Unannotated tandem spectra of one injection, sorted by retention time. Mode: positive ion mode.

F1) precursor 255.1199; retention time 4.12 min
# Product m/z	rel_int (%)
122.972	65
124.962	4
136.954	29
138.010	6
140.105	11
181.041	100
195.154	77
196.132	5
197.140	8
211.220	5
219.200	12
223.095	4
237.132	67
238.073	9

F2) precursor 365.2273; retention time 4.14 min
# Product m/z	rel_int (%)
115.152	16
184.134	10
193.124	20
196.104	9
251.146	17
253.308	10
267.229	19
282.194	9
302.294	25
307.228	24
320.223	100
321.159	22
329.224	24
347.346	95

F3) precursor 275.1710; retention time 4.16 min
# Product m/z	rel_int (%)
151.105	18
159.821	17
176.086	18
212.096	17
214.167	24
215.146	17
217.086	18
219.260	14
229.130	14
230.182	34
233.130	19
243.014	19
257.153	100
258.152	91

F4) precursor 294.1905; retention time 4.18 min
# Product m/z	rel_int (%)
111.864	79
219.139	64
237.110	100

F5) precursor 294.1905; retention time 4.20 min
# Product m/z	rel_int (%)
99.129	9
101.072	24
102.046	10
121.139	18
123.077	34
180.021	8
181.149	28
220.096	28
231.101	100
235.126	15
249.146	19
251.267	9
276.118	94
277.200	43

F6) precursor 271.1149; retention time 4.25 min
# Product m/z	rel_int (%)
113.030	22
123.038	15
124.946	8
136.976	32
137.918	6
138.993	16
140.987	24
156.156	11
171.087	12
181.100	10
197.064	100
225.057	27
238.918	8
253.176	47

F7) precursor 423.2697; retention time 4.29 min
# Product m/z	rel_int (%)
123.041	12
136.971	13
141.067	13
317.083	12
327.261	12
329.246	15
339.292	14
343.279	11
347.282	64
364.361	17
365.344	27
387.153	19
405.341	100
406.275	18

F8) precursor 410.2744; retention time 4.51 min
# Product m/z	rel_int (%)
97.116	25
99.127	29
123.090	47
137.059	19
141.021	28
160.075	25
295.210	36
329.165	69
347.302	38
351.172	25
353.234	15
365.250	31
392.320	100
393.263	34

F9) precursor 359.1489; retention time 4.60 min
# Product m/z	rel_int (%)
90.964	23
97.053	5
109.070	7
122.993	8
127.004	24
145.041	14
219.116	7
231.061	11
249.071	25
251.095	100
267.095	35
271.107	9
285.075	6
341.186	54

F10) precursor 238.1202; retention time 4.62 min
# Product m/z	rel_int (%)
98.095	2
156.116	100
157.175	5
180.037	28
180.993	2
186.893	2
202.230	1
220.243	13
221.196	2

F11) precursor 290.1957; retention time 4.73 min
# Product m/z	rel_int (%)
93.043	37
128.954	78
216.230	34
274.881	35
285.812	37
290.193	100

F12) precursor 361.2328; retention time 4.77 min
# Product m/z	rel_int (%)
155.071	45
195.124	62
213.049	48
229.205	68
251.171	68
260.205	51
269.208	62
287.209	68
298.215	43
315.185	52
316.392	56
329.331	39
343.239	75
344.223	100

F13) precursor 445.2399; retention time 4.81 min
# Product m/z	rel_int (%)
136.972	8
180.954	10
195.116	50
237.053	6
253.086	40
311.140	24
313.211	12
329.249	6
341.083	6
371.289	59
385.300	18
427.265	11
429.075	100
436.832	6

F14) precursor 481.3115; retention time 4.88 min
# Product m/z	rel_int (%)
157.048	20
181.050	12
250.190	12
369.189	64
387.144	100
405.307	99
407.158	13
421.127	16
423.241	66
436.316	25
463.308	82
464.358	35
465.335	14
472.843	17

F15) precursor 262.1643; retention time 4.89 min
# Product m/z	rel_int (%)
108.965	51
128.119	60
163.018	61
164.921	100
164.931	55

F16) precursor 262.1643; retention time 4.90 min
# Product m/z	rel_int (%)
125.115	13
127.119	19
149.085	22
172.118	13
187.137	11
203.171	14
208.868	10
217.273	27
221.174	10
227.206	26
235.262	15
244.257	66
245.228	100
247.300	14

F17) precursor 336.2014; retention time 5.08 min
# Product m/z	rel_int (%)
97.095	12
99.072	9
101.084	8
164.069	11
201.194	15
252.137	16
254.196	18
273.193	49
279.205	21
292.885	13
294.179	25
318.366	100
319.171	21
321.109	9

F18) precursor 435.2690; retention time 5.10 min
# Product m/z	rel_int (%)
98.984	38
128.952	11
170.935	5
288.170	13
348.669	5
372.227	100

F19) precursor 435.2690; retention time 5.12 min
# Product m/z	rel_int (%)
249.194	6
320.811	6
322.963	24
325.048	8
333.346	5
334.307	5
350.183	4
361.158	6
372.317	100
373.218	9
377.328	10
390.397	23
417.306	20
418.244	6

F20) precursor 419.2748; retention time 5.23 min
# Product m/z	rel_int (%)
123.047	5
127.109	10
212.924	5
275.166	22
293.252	6
317.290	7
320.202	7
329.186	5
335.053	7
361.342	10
374.275	100
376.137	7
401.303	31
402.357	8

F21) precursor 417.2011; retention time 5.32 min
# Product m/z	rel_int (%)
128.891	33
255.176	54
269.090	20
297.155	37
311.294	26
319.201	28
329.280	92
343.177	53
354.343	18
372.301	81
385.364	46
399.381	100
400.342	80
408.969	18

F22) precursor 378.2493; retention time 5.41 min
# Product m/z	rel_int (%)
99.117	10
123.000	14
177.123	16
249.104	9
269.168	10
276.145	10
292.128	100
293.161	10
333.277	20
352.061	12
355.726	9
360.233	90
361.105	39
370.196	12

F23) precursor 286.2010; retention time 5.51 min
# Product m/z	rel_int (%)
113.086	7
169.116	18
170.120	6
177.172	9
188.076	7
211.066	7
212.191	5
223.143	9
230.183	4
240.072	8
241.139	5
251.212	23
268.239	25
269.129	100

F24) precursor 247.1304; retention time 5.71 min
# Product m/z	rel_int (%)
123.038	18
124.004	26
124.979	12
149.078	32
151.042	11
187.014	19
189.130	13
191.150	21
201.104	26
203.120	32
205.135	25
217.073	11
219.184	85
229.067	100

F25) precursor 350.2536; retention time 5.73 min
# Product m/z	rel_int (%)
151.162	10
181.168	14
211.039	10
253.171	12
287.146	25
291.092	23
292.167	100
306.039	10
307.756	13
309.107	19
319.265	10
322.306	12
332.232	56
333.353	38

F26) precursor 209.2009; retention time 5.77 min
# Product m/z	rel_int (%)
85.023	4
109.066	6
113.101	5
123.123	41
127.114	4
135.127	5
149.076	45
151.073	10
153.052	21
163.096	17
167.092	8
167.955	4
181.203	11
191.141	100

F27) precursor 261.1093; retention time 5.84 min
# Product m/z	rel_int (%)
139.101	11
148.964	24
177.134	5
189.103	5
191.192	9
199.203	5
201.175	14
203.081	16
215.148	9
217.129	12
219.136	20
233.210	41
243.099	100
244.120	8

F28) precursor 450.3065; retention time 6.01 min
# Product m/z	rel_int (%)
353.367	19
369.211	25
377.037	17
382.287	17
386.193	21
387.259	77
390.129	48
391.166	22
392.351	100
405.360	16
415.425	18
420.200	15
432.275	45
433.278	46

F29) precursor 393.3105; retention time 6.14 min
# Product m/z	rel_int (%)
123.112	12
140.096	13
292.235	17
293.187	63
319.311	8
320.270	54
321.245	8
333.252	9
335.327	9
348.251	100
375.247	46
376.358	71
377.290	12
393.307	89

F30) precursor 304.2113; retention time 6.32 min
# Product m/z	rel_int (%)
121.101	53
128.953	58
164.921	100
223.171	50

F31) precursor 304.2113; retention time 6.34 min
# Product m/z	rel_int (%)
122.986	14
141.060	16
147.131	13
211.086	35
245.271	17
246.181	14
258.240	21
259.010	15
260.118	15
261.144	33
269.201	38
286.204	100
287.202	87
288.214	20

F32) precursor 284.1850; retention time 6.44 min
# Product m/z	rel_int (%)
98.017	27
102.091	64
106.028	31
113.078	28
140.107	50
164.920	100
209.153	71
228.832	32
240.178	92
246.143	31
248.173	53
271.139	29
284.185	100

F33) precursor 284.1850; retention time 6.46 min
# Product m/z	rel_int (%)
123.105	8
181.129	9
182.091	21
197.113	11
209.073	25
237.032	9
238.204	25
239.087	65
240.144	80
248.139	10
249.238	11
266.164	100
267.111	73
268.201	8

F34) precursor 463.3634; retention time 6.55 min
# Product m/z	rel_int (%)
223.171	3
317.136	3
364.337	6
376.258	100
377.220	5
378.210	3
379.110	4
402.471	3
403.237	3
405.184	3
428.096	4
445.298	11
446.223	16
454.365	3

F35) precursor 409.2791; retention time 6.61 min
# Product m/z	rel_int (%)
204.925	4
255.129	4
292.213	21
293.283	69
307.205	6
309.241	6
333.272	29
349.191	7
351.278	3
361.314	7
362.383	4
364.349	10
391.291	26
392.300	100

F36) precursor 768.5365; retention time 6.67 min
# Product m/z	rel_int (%)
465.336	32
484.175	50
487.527	27
627.600	31
636.753	36
649.586	25
665.306	28
681.928	61
684.204	33
709.318	61
750.438	52
751.357	47
756.868	90
768.543	100

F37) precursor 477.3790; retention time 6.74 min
# Product m/z	rel_int (%)
102.028	100
376.341	60
377.285	33
378.313	48
379.320	6
414.292	7
417.280	6
419.456	10
420.495	9
421.402	10
432.427	11
459.452	22
460.409	9
469.117	6

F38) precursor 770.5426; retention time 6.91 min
# Product m/z	rel_int (%)
420.486	48
454.738	64
563.706	63
583.525	50
585.657	49
586.638	48
625.701	47
630.206	46
669.915	61
685.103	100
720.383	55
752.419	71
753.562	89
761.619	80

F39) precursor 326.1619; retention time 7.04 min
# Product m/z	rel_int (%)
174.999	19
225.109	11
228.117	15
243.024	48
249.249	10
250.932	100
267.267	14
281.117	12
282.088	12
284.180	13
290.177	8
291.139	23
308.222	95
309.141	36

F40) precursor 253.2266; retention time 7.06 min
# Product m/z	rel_int (%)
123.057	11
149.004	8
175.124	7
177.164	9
193.042	11
195.212	13
197.153	14
207.181	5
211.104	11
217.141	23
219.227	7
225.191	16
235.159	100
236.214	8

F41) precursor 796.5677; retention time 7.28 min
# Product m/z	rel_int (%)
361.392	51
399.107	100
436.324	65
589.513	64
635.637	45
636.496	45
733.410	43
736.463	43
752.104	76
753.096	60
778.490	73
779.391	81
786.543	82
788.522	66

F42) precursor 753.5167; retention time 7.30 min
# Product m/z	rel_int (%)
376.251	65
377.254	100
378.275	62

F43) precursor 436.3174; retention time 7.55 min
# Product m/z	rel_int (%)
255.266	8
279.248	7
323.024	8
350.892	10
374.050	5
376.365	16
377.326	100
378.280	41
390.232	5
391.359	37
392.257	7
401.422	9
418.241	15
419.240	28

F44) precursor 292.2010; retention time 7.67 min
# Product m/z	rel_int (%)
148.984	1
192.030	1
209.090	27
210.063	10
218.167	1
232.130	1
235.951	2
274.158	6
275.221	8
292.197	100

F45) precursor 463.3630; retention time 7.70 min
# Product m/z	rel_int (%)
361.431	1
376.286	100
377.830	2
403.403	1
419.238	1
445.345	7
446.175	10

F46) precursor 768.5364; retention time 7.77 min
# Product m/z	rel_int (%)
376.231	94
392.410	26
393.327	100
464.220	35
465.333	87
485.356	87
583.695	31
627.694	84
670.480	92
672.855	31
683.035	56
750.786	37
751.611	88
752.647	47

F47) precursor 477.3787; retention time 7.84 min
# Product m/z	rel_int (%)
102.075	100
355.214	1
376.278	51
377.295	23
378.287	22
379.376	1
419.347	2
420.199	2
421.405	8
433.170	2
434.195	2
441.358	1
459.378	8
460.553	4

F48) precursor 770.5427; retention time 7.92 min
# Product m/z	rel_int (%)
421.109	32
487.068	30
502.292	37
585.188	24
630.457	30
652.324	33
657.571	25
725.958	32
727.704	26
729.724	43
745.052	29
749.136	32
752.571	100
753.664	40

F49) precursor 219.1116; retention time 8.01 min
# Product m/z	rel_int (%)
97.052	4
135.161	14
149.108	7
159.064	8
159.978	3
161.088	5
163.122	7
175.147	9
177.088	15
191.046	12
192.134	44
201.129	48
210.126	9
219.110	100

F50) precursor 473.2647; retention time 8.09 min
# Product m/z	rel_int (%)
97.087	21
376.388	69
399.484	22
411.189	42
413.290	31
414.317	47
415.392	29
417.239	87
427.174	40
428.783	23
430.184	23
455.192	100
456.229	79
457.333	29

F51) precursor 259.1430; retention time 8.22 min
# Product m/z	rel_int (%)
137.133	25
149.130	13
199.185	24
203.217	49
215.187	54
217.187	100
229.128	16
231.157	17
241.247	66
242.202	25
245.291	35

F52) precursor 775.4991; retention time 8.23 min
# Product m/z	rel_int (%)
398.241	60
399.244	100
400.247	62
775.507	2

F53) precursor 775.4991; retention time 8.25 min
# Product m/z	rel_int (%)
398.223	59
399.251	100
400.231	60

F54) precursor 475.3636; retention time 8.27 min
# Product m/z	rel_int (%)
100.112	51
307.109	1
363.171	6
376.259	100
475.363	18

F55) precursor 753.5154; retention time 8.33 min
# Product m/z	rel_int (%)
376.243	69
377.267	100
378.240	59
469.554	1
603.618	1
669.046	1
672.445	1
709.229	2
718.310	1
732.035	2
735.884	2
736.515	2
743.370	1

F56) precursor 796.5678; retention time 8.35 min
# Product m/z	rel_int (%)
351.185	32
512.412	40
572.070	35
589.696	44
650.612	52
698.832	30
711.295	59
712.298	27
761.591	48
765.898	37
778.821	100
779.518	27
780.547	31
787.349	33

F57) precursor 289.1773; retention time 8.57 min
# Product m/z	rel_int (%)
88.126	14
106.095	41
107.065	11
149.027	12
150.993	9
167.156	12
201.136	13
205.089	10
228.158	17
229.259	11
231.231	9
243.228	18
261.267	45
271.235	100

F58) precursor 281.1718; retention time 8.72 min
# Product m/z	rel_int (%)
123.096	11
149.088	11
161.161	13
193.169	8
207.185	9
221.160	17
223.055	25
225.118	11
235.204	10
245.249	36
247.312	18
263.178	100
264.246	23
265.274	25

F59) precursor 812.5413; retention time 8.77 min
# Product m/z	rel_int (%)
207.931	29
222.029	1
454.329	2
528.335	2
550.404	3
605.644	22
627.616	100
645.713	1
714.762	12
715.643	1
725.619	22
726.664	3
727.549	2
762.531	1

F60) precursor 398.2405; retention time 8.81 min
# Product m/z	rel_int (%)
138.951	15
156.020	10
251.286	9
309.270	17
313.166	18
314.077	13
335.260	17
338.294	18
339.265	9
353.233	100
356.139	9
356.811	9
380.333	23
381.159	34

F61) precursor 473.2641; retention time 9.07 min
# Product m/z	rel_int (%)
289.171	41
343.421	47
389.103	100
391.247	41
411.125	52
413.239	43
414.985	67
417.296	91
431.168	59
438.192	46
454.132	51
455.484	98
456.232	98
465.183	76

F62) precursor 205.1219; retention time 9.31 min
# Product m/z	rel_int (%)
83.038	8
95.092	29
107.097	10
121.129	100
135.006	66
137.091	15
146.985	53
149.105	66
161.119	30
163.134	29
175.125	18
177.143	67
187.169	65
188.231	23

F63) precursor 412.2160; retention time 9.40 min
# Product m/z	rel_int (%)
328.138	28
329.240	40
338.223	53
351.240	25
367.109	49
394.285	100
395.314	65
403.332	41

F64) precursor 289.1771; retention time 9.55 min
# Product m/z	rel_int (%)
106.086	19
107.089	4
128.954	3
149.060	10
164.919	2
171.114	3
227.201	3
228.203	7
268.820	2
271.168	5
289.177	100

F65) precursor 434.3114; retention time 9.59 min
# Product m/z	rel_int (%)
308.254	34
320.977	66
323.034	100
324.928	21
333.099	23
347.191	27
376.307	73
389.226	98
392.223	33
416.252	96
416.879	22
417.480	24
425.355	46
426.525	24

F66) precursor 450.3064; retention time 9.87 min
# Product m/z	rel_int (%)
136.063	5
291.999	5
293.309	5
311.164	16
375.221	5
376.093	5
377.279	14
389.900	13
391.205	12
392.282	100
405.462	53
432.339	21
433.424	17
450.302	33

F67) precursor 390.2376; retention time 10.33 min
# Product m/z	rel_int (%)
223.129	2
270.016	1
289.200	1
305.071	3
306.210	100
307.223	24
308.169	2
327.097	1
330.880	2
334.212	1
361.760	1
362.384	5
372.409	9
373.299	3

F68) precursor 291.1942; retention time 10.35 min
# Product m/z	rel_int (%)
135.135	11
149.082	15
151.109	35
169.109	22
177.174	13
190.174	22
207.141	25
219.165	11
221.174	16
231.178	11
235.239	24
249.212	28
273.287	100
274.238	11

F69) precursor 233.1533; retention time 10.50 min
# Product m/z	rel_int (%)
121.085	6
123.127	6
135.110	10
149.057	10
163.072	25
170.180	4
175.198	5
177.177	24
191.181	9
192.168	4
198.192	34
205.114	39
215.152	100
216.276	7

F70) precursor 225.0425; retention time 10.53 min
# Product m/z	rel_int (%)
95.129	7
97.069	8
98.964	6
105.072	15
113.093	5
123.119	24
151.118	14
163.124	6
165.208	14
167.179	10
179.139	21
189.099	29
207.227	100
209.073	42

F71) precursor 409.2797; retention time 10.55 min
# Product m/z	rel_int (%)
148.940	6
324.386	8
325.106	7
347.340	10
349.189	15
350.169	9
351.208	13
356.299	6
363.279	15
373.180	14
374.230	12
391.311	100
392.303	24
400.916	6

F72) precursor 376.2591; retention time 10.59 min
# Product m/z	rel_int (%)
291.313	25
293.260	92
302.336	27
306.271	26
358.277	100
359.263	73

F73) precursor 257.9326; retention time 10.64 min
# Product m/z	rel_int (%)
225.278	65
235.912	75
247.183	59
257.931	100

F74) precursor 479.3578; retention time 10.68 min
# Product m/z	rel_int (%)
361.328	3
367.300	3
391.402	6
392.270	100
393.470	4
402.392	3
405.294	4
417.681	4
419.375	4
434.660	6
435.980	7
444.014	3
461.385	11
462.271	6

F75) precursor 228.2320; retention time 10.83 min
# Product m/z	rel_int (%)
114.038	11
116.103	13
126.141	12
128.085	14
152.137	7
169.069	16
170.173	8
182.125	21
184.024	13
186.158	28
192.142	19
193.139	25
210.240	100
211.165	76

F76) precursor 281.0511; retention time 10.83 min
# Product m/z	rel_int (%)
105.034	2
107.082	1
107.084	1
109.101	2
119.898	1
123.117	2
123.145	1
161.060	1
173.122	1
263.201	2
281.051	100

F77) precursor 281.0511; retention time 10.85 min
# Product m/z	rel_int (%)
123.096	9
151.111	7
161.189	17
175.157	6
181.130	5
199.218	5
207.133	8
221.192	9
223.175	6
235.120	10
245.310	32
249.299	6
262.128	6
263.260	100

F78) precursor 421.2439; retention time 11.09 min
# Product m/z	rel_int (%)
235.085	1
309.259	1
319.163	90
320.195	1
336.395	2
337.180	16
375.246	6
376.270	100
403.268	4
404.268	2

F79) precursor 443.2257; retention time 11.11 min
# Product m/z	rel_int (%)
122.961	22
321.393	19
334.042	18
345.246	29
358.409	41
379.045	24
383.280	26
385.273	26
398.460	25
400.693	24
407.467	19
408.283	17
425.273	100
426.275	80

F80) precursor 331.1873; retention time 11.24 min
# Product m/z	rel_int (%)
148.964	9
203.092	12
209.011	25
210.126	52
211.099	43
246.986	10
253.033	32
255.001	15
270.336	9
271.257	100
275.175	17
280.018	8
285.236	8
313.332	68

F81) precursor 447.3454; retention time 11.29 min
# Product m/z	rel_int (%)
85.037	21
99.098	14
141.108	82
148.966	17
288.149	9
289.196	100
307.132	50
341.419	6
371.317	9
389.304	12
429.399	42
430.350	19
431.117	53
431.877	6

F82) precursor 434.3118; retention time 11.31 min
# Product m/z	rel_int (%)
204.072	22
253.268	15
269.284	12
321.032	57
323.007	100
324.014	20
324.872	16
331.394	14
363.240	12
374.083	16
375.215	42
391.081	18
416.410	79
417.449	71

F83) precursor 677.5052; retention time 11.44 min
# Product m/z	rel_int (%)
426.323	9
433.350	6
473.452	5
474.424	21
531.385	5
538.428	100
539.389	7
556.485	5
565.408	63
566.490	3
572.557	27
630.636	4
643.674	20
645.636	13

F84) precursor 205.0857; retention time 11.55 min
# Product m/z	rel_int (%)
95.073	21
107.100	30
109.075	14
116.024	17
123.124	19
135.076	100
145.037	20
149.090	55
160.962	37
163.164	62
163.942	18
165.106	12
187.161	15
188.100	55

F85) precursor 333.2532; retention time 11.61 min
# Product m/z	rel_int (%)
81.106	5
149.164	22
161.106	7
211.112	9
221.282	9
248.993	5
259.299	13
275.191	6
277.232	6
287.234	17
288.246	6
297.185	7
315.220	100
316.290	8

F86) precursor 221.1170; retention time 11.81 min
# Product m/z	rel_int (%)
99.038	13
111.128	9
137.040	12
143.021	9
150.132	7
151.056	9
161.109	25
163.185	18
164.993	90
175.154	25
177.073	15
179.149	20
193.106	10
203.086	100

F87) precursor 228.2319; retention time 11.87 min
# Product m/z	rel_int (%)
88.015	2
107.996	2
126.028	3
128.125	6
149.058	5
151.170	2
168.186	2
175.114	4
182.221	13
192.208	6
201.136	6
210.126	23
211.155	18
228.231	100

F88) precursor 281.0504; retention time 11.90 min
# Product m/z	rel_int (%)
123.053	13
148.986	6
165.107	5
197.121	5
217.239	4
221.172	34
225.036	6
235.244	7
237.199	6
239.135	6
245.265	42
253.199	5
263.187	100
264.225	10

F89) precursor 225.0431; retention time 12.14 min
# Product m/z	rel_int (%)
97.106	12
105.046	16
109.047	14
123.089	50
127.057	23
137.069	14
141.057	17
151.105	9
169.144	15
179.113	52
189.167	9
207.137	84
208.948	100
210.978	14

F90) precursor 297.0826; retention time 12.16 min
# Product m/z	rel_int (%)
112.911	4
140.112	5
153.086	4
219.137	3
237.115	5
239.150	4
251.208	10
255.222	6
261.254	8
265.226	4
269.312	4
279.159	100
280.238	10
281.039	79

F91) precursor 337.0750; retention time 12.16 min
# Product m/z	rel_int (%)
109.033	2
109.101	4
121.101	3
151.148	3
156.845	2
191.179	3
199.959	2
301.253	3
319.262	7
337.074	100

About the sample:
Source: Homo sapiens
Instrument: LTQ Orbitrap Velos
Preparation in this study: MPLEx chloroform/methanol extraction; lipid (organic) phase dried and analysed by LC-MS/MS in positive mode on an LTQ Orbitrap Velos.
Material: Calu-3 2B4 cells
Treatment: mock infection
Time: 0 hours
Method: lipidomics, positive mode
Data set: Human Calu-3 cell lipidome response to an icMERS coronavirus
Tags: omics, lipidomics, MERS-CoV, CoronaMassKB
